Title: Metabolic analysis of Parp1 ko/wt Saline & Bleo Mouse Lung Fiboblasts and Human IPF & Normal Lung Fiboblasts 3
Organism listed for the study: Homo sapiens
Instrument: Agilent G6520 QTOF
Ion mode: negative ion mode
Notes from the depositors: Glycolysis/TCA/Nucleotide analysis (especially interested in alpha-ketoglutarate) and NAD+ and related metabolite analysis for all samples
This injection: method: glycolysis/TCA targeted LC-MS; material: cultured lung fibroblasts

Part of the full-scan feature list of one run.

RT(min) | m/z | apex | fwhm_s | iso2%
2.07 | 698.558 | 9.2e3 | 24 | -
2.07 | 845.624 | 8.5e3 | 13 | -
2.07 | 655.535 | 7.2e3 | 29 | -
2.07 | 624.556 | 6.9e3 | 24 | -
2.07 | 843.599 | 6.4e3 | 15 | -
2.07 | 808.651 | 6.2e3 | 21 | -
2.07 | 729.565 | 5.4e3 | 24 | -
2.07 | 534.488 | 4.4e3 | 24 | -
2.07 | 731.575 | 3.7e3 | 24 | -
2.08 | 550.519 | 1.1e4 | 24 | -
2.08 | 625.510 | 1.0e4 | 24 | -
2.08 | 629.493 | 8.5e3 | 35 | -
2.08 | 732.565 | 4.8e3 | 22 | -
2.08 | 603.474 | 4.4e3 | 25 | -
2.08 | 730.557 | 3.7e3 | 25 | -
2.08 | 601.486 | 3.6e3 | 29 | -
2.12 | 255.232 | 4.1e4 | 26 | -
2.12 | 536.503 | 3.7e4 | 24 | 14
2.12 | 283.263 | 1.9e4 | 26 | -
2.12 | 303.232 | 1.3e4 | 25 | -
2.12 | 285.221 | 1.2e4 | 24 | -
2.12 | 389.289 | 1.1e4 | 26 | -
2.12 | 645.599 | 9.8e3 | 24 | -
2.12 | 700.543 | 6.8e3 | 19 | -
2.12 | 564.534 | 4.1e3 | 24 | -
2.12 | 657.533 | 4.0e3 | 20 | -
2.13 | 281.247 | 2.2e4 | 24 | -
2.13 | 253.216 | 6.2e3 | 26 | -
2.13 | 673.485 | 6.0e3 | 24 | -
2.13 | 649.628 | 3.7e3 | 23 | -
2.20 | 279.231 | 8.2e3 | 25 | -
2.23 | 646.612 | 4.2e4 | 23 | 24
2.23 | 437.289 | 2.2e4 | 25 | 22
2.23 | 415.304 | 1.7e4 | 26 | -
2.23 | 256.235 | 7.7e3 | 26 | -
2.23 | 618.580 | 5.7e3 | 24 | -
2.23 | 417.318 | 5.0e3 | 26 | -
2.23 | 304.235 | 4.0e3 | 20 | -
2.23 | 620.595 | 3.5e3 | 23 | -
2.25 | 59.014 | 2.2e4 | 28 | -
